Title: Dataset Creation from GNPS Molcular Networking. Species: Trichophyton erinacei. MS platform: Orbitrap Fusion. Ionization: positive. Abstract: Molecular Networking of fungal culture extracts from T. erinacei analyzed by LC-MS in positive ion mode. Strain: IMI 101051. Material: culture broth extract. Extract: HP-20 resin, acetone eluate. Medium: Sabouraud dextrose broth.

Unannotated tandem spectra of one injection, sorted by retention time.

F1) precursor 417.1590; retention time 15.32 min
strong (>30%): 389.160 399.227 388.170
medium (5-30%): 398.235 400.146 372.099 390.114 371.134 370.238 300.080 373.208 374.160 271.120 361.192 352.188 285.067 303.124 223.109

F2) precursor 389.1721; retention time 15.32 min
strong (>30%): 371.129 276.010 345.235 372.069 304.061 344.137 361.158 321.040 370.121 275.230 255.027 360.146 319.055 303.131 342.168 276.982 269.036 272.969

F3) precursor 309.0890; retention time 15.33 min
strong (>30%): 281.093 278.086
medium (5-30%): 291.076 263.072 282.078 250.088 279.059 211.112 280.103 292.042 253.095 235.088 251.040 264.065
weak (<5%): 276.074 239.044 249.218 277.134

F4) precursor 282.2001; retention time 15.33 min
strong (>30%): 264.132 135.106 239.139 253.163 162.931 86.043 254.141 197.097 169.156 265.079 255.049 238.141 214.099
medium (5-30%): 263.211 236.155 226.133 183.052 225.132

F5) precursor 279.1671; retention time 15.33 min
strong (>30%): 251.122
medium (5-30%): 261.205 220.114 252.063 211.132 249.997 225.166 223.070 237.053 262.183 233.129 254.048 132.177 253.065 224.105 194.981 180.155 209.107

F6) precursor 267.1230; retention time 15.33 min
strong (>30%): 239.066
medium (5-30%): 257.110 240.030 195.061
weak (<5%): 249.124 237.132 211.112 169.084 238.168 258.034

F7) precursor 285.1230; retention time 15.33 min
strong (>30%): 267.114
medium (5-30%): 268.013

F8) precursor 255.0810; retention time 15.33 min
strong (>30%): 237.075 238.046 227.090
medium (5-30%): 226.176 199.174 228.064 170.057 210.181 200.113 212.081 211.018 209.020 214.128 136.921 212.966 176.944 185.063 181.005

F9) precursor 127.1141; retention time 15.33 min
strong (>30%): 99.131 82.055
medium (5-30%): 69.969

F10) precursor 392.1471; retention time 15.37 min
strong (>30%): 291.137
medium (5-30%): 309.099 292.042 374.137 263.058 293.124 310.011
weak (<5%): 375.109 348.138 346.168 364.109 330.224 281.092 294.046 347.118

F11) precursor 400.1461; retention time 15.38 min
strong (>30%): 265.078 280.100
medium (5-30%): 265.926 382.056
weak (<5%): 279.090 373.012

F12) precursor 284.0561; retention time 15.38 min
strong (>30%): 255.054
medium (5-30%): 238.070 256.005 266.041 165.055 267.023 199.117 264.999 227.097 237.064 239.031
weak (<5%): 210.037 209.029 145.048 256.864 189.994 181.053 200.063
